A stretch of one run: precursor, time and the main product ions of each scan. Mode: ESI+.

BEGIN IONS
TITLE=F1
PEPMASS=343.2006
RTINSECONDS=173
202.108 999
145.049 603
123.117 216
324.222 84
203.110 56
101.020 54
102.091 53
248.941 52
143.091 50
124.122 49
162.077 43
204.113 43
308.915 43
END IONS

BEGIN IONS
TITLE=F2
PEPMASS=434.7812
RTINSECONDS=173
202.108 999
102.091 322
123.117 253
145.050 215
203.111 150
284.184 119
368.879 81
128.106 78
378.876 77
434.776 75
414.848 66
385.270 63
335.231 53
324.216 51
110.069 50
389.867 45
334.726 44
386.897 43
END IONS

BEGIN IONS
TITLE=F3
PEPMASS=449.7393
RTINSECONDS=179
120.081 999
446.263 168
191.117 142
121.085 132
181.097 108
129.102 105
248.159 97
147.114 84
282.146 84
199.109 83
349.210 77
207.114 75
171.113 59
368.896 55
446.864 54
447.262 54
370.881 54
432.869 48
END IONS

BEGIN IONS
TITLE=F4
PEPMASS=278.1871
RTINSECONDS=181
234.953 999
252.964 326
216.942 126
236.950 109
235.954 107
145.051 91
198.932 85
253.963 58
202.109 50
123.116 47
216.124 34
254.960 34
193.946 33
81.070 33
198.960 32
217.944 30
END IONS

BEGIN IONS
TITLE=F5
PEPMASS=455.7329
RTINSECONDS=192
110.073 999
136.078 854
120.082 581
237.128 440
235.122 308
166.062 198
84.046 179
130.089 157
84.082 146
285.139 136
195.092 125
257.142 123
400.165 115
129.105 112
207.128 107
137.080 106
111.075 95
101.074 94
END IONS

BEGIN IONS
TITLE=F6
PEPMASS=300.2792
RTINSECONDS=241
140.144 999
235.168 640
209.151 521
275.199 217
248.942 197
141.148 179
171.130 168
263.736 137
230.930 135
266.950 132
261.183 131
212.917 128
260.919 80
58.068 75
210.157 68
194.906 67
267.917 67
179.102 66
END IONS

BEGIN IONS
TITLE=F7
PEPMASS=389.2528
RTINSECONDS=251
389.252 999
370.880 100
329.890 66
359.878 45
350.877 44
310.912 40
269.917 38
336.888 36
END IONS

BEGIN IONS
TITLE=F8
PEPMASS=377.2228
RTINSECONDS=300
377.220 999
375.205 128
308.905 92
330.922 83
290.896 63
312.911 57
301.919 44
327.883 44
329.897 43
END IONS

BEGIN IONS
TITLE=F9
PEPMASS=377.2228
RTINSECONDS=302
377.220 999
308.907 119
375.205 89
123.116 79
272.893 57
290.901 47
303.143 46
312.909 37
320.886 35
330.926 35
331.211 35
END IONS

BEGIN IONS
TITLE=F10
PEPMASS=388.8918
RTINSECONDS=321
229.111 999
386.128 545
231.124 464
230.115 457
292.901 309
368.890 268
371.877 249
262.920 235
215.092 189
386.897 180
58.962 178
END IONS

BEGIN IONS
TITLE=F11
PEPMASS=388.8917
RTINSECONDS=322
229.109 999
386.130 585
370.886 463
329.887 444
230.117 425
387.133 314
290.900 262
145.103 246
388.896 238
231.119 214
292.906 211
262.921 206
END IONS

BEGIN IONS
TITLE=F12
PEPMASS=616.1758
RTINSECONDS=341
616.177 999
557.164 273
558.169 109
614.179 81
540.008 40
555.172 25
477.985 21
559.169 20
558.018 16
455.980 10
498.148 10
556.158 10
555.131 9
351.966 8
END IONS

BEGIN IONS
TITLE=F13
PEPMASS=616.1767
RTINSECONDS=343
616.177 999
557.164 267
558.167 108
614.179 67
559.167 18
555.167 17
556.170 10
498.151 9
END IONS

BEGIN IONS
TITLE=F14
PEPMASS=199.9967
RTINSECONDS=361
176.979 999
194.993 418
174.975 396
158.971 361
140.960 175
156.966 72
106.992 71
178.982 71
192.989 63
137.029 56
138.953 53
175.973 51
150.951 50
END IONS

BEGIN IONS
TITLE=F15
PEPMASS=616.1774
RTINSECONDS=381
616.179 999
557.167 269
614.175 129
540.007 123
558.162 118
558.017 89
393.972 83
477.991 53
455.990 45
475.993 39
568.783 34
413.983 34
555.167 33
END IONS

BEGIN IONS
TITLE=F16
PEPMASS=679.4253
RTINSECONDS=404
359.190 999
377.199 499
341.179 381
360.194 192
283.263 98
378.204 89
342.183 87
184.075 78
383.194 55
379.206 51
361.199 50
476.240 46
600.220 39
639.291 33
END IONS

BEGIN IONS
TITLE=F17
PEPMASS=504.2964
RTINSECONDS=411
283.264 999
504.295 268
284.267 236
102.092 102
380.314 35
222.041 33
END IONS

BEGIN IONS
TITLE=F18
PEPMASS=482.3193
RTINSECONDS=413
283.265 999
284.266 238
341.306 148
482.314 52
285.271 39
342.309 35
244.085 32
END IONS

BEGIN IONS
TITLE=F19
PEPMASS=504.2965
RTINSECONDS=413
283.263 999
504.295 280
284.270 209
102.093 136
380.313 87
341.309 61
206.071 54
329.886 51
330.890 46
184.073 43
322.888 41
END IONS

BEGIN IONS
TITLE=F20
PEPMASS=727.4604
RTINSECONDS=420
727.459 999
184.074 24
END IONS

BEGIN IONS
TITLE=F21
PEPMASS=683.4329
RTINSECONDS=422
683.433 999
184.077 32
639.278 23
546.352 23
487.276 18
104.108 16
547.351 13
END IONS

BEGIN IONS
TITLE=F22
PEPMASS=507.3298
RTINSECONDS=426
507.330 999
171.065 26
259.111 16
342.875 15
341.305 15
END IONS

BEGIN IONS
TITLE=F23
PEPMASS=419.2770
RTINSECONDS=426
419.277 999
297.279 195
293.135 43
342.876 33
298.283 29
END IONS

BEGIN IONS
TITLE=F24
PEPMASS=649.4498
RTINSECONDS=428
649.451 999
184.073 223
647.695 29
104.110 29
185.077 27
647.408 24
END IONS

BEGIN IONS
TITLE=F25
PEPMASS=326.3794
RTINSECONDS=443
326.379 999
186.223 232
END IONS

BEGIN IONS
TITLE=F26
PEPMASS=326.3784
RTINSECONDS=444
326.379 999
186.222 285
END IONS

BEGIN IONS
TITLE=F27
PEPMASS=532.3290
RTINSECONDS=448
311.297 999
532.328 463
312.299 220
102.092 150
408.346 75
142.085 44
END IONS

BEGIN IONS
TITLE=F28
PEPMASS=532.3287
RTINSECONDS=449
311.296 999
532.329 342
312.298 250
102.091 108
408.348 88
146.973 32
END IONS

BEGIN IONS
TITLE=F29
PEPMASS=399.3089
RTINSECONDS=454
399.309 999
311.301 15
217.105 11
163.020 10
335.194 9
END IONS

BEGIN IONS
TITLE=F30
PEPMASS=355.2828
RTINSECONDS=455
355.282 999
335.191 132
317.179 77
338.376 37
END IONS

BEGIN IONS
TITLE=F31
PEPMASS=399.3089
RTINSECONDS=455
399.308 999
175.017 26
231.079 18
335.191 18
317.172 15
184.075 13
END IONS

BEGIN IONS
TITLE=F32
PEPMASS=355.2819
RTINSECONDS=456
355.283 999
317.179 159
335.190 153
303.185 148
285.169 36
END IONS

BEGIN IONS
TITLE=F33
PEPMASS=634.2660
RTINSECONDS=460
311.295 999
634.267 344
510.285 290
312.300 227
184.075 208
368.351 108
511.289 85
204.030 80
142.938 58
313.303 36
512.283 34
END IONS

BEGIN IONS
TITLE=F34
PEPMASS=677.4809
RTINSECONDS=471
677.483 999
184.074 479
END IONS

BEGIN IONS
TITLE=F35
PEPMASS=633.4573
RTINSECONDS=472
633.457 999
567.273 58
311.298 49
184.074 39
631.353 35
END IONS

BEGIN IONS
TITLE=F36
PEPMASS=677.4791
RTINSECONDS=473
677.479 999
184.073 501
185.080 79
426.326 55
END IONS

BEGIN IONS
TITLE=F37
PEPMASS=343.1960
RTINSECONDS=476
343.195 999
211.067 70
229.081 60
241.075 48
201.044 47
129.994 42
148.005 39
219.057 35
141.022 33
183.070 33
201.080 32
123.015 31
183.037 31
END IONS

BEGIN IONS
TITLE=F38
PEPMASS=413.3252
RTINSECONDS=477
413.325 999
311.296 109
339.221 54
357.233 28
125.000 15
367.193 15
217.102 11
312.301 11
368.876 11
END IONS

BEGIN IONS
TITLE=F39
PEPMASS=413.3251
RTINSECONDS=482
413.324 999
311.296 113
369.210 63
339.224 42
312.303 17
357.234 16
END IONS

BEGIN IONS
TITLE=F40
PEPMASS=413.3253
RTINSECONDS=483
413.325 999
311.295 150
339.221 38
312.300 37
369.208 31
359.250 30
163.013 27
END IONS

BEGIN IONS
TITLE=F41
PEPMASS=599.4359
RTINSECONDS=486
337.205 999
338.209 220
355.218 159
319.197 157
END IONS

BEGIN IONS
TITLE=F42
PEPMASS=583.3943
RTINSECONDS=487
583.396 999
519.265 50
558.016 47
END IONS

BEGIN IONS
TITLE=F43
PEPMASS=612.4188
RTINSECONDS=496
612.416 999
567.280 41
END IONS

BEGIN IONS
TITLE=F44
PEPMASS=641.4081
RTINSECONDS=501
641.406 999
639.392 142
301.220 25
184.072 20
638.367 17
556.362 16
END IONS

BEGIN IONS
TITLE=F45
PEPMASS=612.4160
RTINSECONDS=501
612.414 999
611.377 36
END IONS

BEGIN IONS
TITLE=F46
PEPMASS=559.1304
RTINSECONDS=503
301.212 999
519.262 566
559.132 367
302.217 194
520.265 150
301.052 51
240.919 47
223.065 37
359.241 35
END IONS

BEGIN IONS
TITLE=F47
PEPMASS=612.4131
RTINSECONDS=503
612.415 999
184.073 55
283.267 55
610.335 53
END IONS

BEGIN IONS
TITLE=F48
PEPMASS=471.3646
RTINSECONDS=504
471.367 999
363.173 121
307.108 74
251.045 53
184.074 35
469.346 26
END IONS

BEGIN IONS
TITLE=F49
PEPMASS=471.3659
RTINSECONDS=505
471.366 999
307.111 154
363.171 108
251.047 49
END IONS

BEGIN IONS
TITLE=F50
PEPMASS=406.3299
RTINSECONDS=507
339.221 999
357.231 339
340.222 142
184.075 105
321.213 97
360.326 88
358.233 60
264.270 59
406.327 49
END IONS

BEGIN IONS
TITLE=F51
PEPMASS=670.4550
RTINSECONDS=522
670.458 999
311.297 214
283.264 207
668.624 103
312.295 79
284.266 49
297.282 28
END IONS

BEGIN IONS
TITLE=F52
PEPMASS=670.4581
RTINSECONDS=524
670.456 999
311.295 238
283.265 197
668.616 91
284.268 41
312.301 38
END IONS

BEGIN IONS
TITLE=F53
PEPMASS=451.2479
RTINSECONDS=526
451.250 999
198.964 115
300.886 67
END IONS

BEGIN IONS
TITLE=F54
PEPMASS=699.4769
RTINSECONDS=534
311.296 999
699.480 828
312.299 256
696.651 196
226.953 118
697.656 102
184.069 39
313.296 36
158.965 35
621.422 31
END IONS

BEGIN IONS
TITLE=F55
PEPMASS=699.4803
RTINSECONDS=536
311.296 999
699.479 376
312.299 282
696.650 175
697.653 144
226.952 36
END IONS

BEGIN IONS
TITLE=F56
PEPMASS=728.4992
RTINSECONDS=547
728.499 999
725.504 51
184.076 45
148.998 42
599.498 41
320.866 41
725.837 37
END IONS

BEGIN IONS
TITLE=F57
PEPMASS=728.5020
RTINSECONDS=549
728.501 999
148.998 52
726.519 44
184.074 34
605.547 21
320.869 21
725.507 19
389.250 19
END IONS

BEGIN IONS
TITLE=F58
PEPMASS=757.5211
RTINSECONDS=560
757.520 999
184.073 378
226.951 31
117.092 28
146.980 23
175.136 23
END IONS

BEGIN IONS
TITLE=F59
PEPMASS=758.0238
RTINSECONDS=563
758.021 999
184.073 348
756.518 43
226.952 43
577.512 30
86.096 29
185.079 26
756.161 23
697.471 19
618.530 19
END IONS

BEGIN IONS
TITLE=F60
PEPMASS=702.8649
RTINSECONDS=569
184.074 999
226.951 404
362.930 117
158.964 68
226.919 48
700.094 39
430.909 37
END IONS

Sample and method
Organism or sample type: Mus musculus
MS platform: impact
Preparation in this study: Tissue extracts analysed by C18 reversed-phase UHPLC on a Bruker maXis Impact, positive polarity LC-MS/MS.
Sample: method: C18 RP-UHPLC positive maXis Impact; material: cervix; treatment: GBS colonization
Keywords: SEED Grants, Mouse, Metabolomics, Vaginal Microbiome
